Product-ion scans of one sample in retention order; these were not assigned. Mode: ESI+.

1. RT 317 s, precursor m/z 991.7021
Top: 506.328
High: 414.336 507.331
Mid: 396.325 415.338 508.327 524.338
Low: 201.162 356.188 379.297 381.312 397.327 509.324 525.340

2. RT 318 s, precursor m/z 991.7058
Top: 506.328
High: 414.335 507.331
Mid: 396.324 415.338 508.331 524.341
Low: 201.160 215.179 330.170 379.296 381.313 397.323 509.333

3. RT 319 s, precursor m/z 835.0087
Top: 506.329 564.333
High: 507.331 528.311 546.320 565.335
Mid: 201.163 508.329 524.342 529.316 544.281 547.323 548.323 566.337 586.311 587.319
Low: 148.004 161.130 381.316 509.331 530.321 567.326

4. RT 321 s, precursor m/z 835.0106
Top: 506.329 564.332
High: 507.330 528.312 546.322 565.339
Mid: 356.190 508.330 524.329 529.319 547.325 566.340 586.315
Low: 381.312 507.240 509.334 544.278 548.303 564.221 565.207 566.287 587.303

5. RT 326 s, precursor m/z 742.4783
Top: 342.144 742.479
High: 174.090 343.149
Mid: 105.034 175.094 202.097 220.108 255.211 365.318
Low: 106.037 149.133 161.129 221.096 254.210 256.212 324.121 337.226 344.152

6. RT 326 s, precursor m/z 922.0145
Top: 922.015
Mid: 506.333 580.286 586.320
Low: 215.181 294.145 333.041 397.314 408.186 414.334 415.317 437.184 453.949 508.325 528.263 528.302 530.317 546.321 565.348 593.228 790.011 839.895

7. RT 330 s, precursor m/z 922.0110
Top: 922.011
Mid: 471.301 473.326 586.314 587.323 790.008
Low: 173.133 217.201 265.247 415.303 415.330 469.293 472.293 472.345 473.266 474.273 475.231 507.329 565.951 677.989 697.201 789.954

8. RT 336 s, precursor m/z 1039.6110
Top: 520.307
High: 521.310
Mid: 377.283 395.293 396.295 502.299 503.303 522.309

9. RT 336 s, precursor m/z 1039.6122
Top: 520.307
High: 521.311
Mid: 377.282 395.293 396.296 502.298 503.302 522.308

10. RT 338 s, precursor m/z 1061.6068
Top: 506.330 542.288
High: 507.329 520.308 543.293
Mid: 395.284 502.295 508.324 521.304 522.309 544.286 564.265
Low: 148.002 384.217 396.302 417.277 524.335 543.201 546.326 564.324 565.272

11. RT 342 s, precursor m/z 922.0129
Top: 922.013
Mid: 586.305 789.992
Low: 261.252 361.211 379.322 386.154 455.307 486.288 512.141 515.211 546.331 548.126 564.214 564.258 565.297 577.175 580.305 587.307 634.316 677.992 849.685

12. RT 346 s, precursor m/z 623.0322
Top: 540.005 623.034
High: 393.974 413.975 455.982 475.995 477.988 558.017
Mid: 165.094 269.937 287.949 289.943 329.961 331.958 351.959 373.974 395.964 415.971 457.983 478.992 541.011
Low: 290.933

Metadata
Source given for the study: animalia
Instrument: maXis
Preparation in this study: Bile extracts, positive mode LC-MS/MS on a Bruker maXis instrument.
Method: positive mode LC-MS/MS, maXis
Material: bile
Project: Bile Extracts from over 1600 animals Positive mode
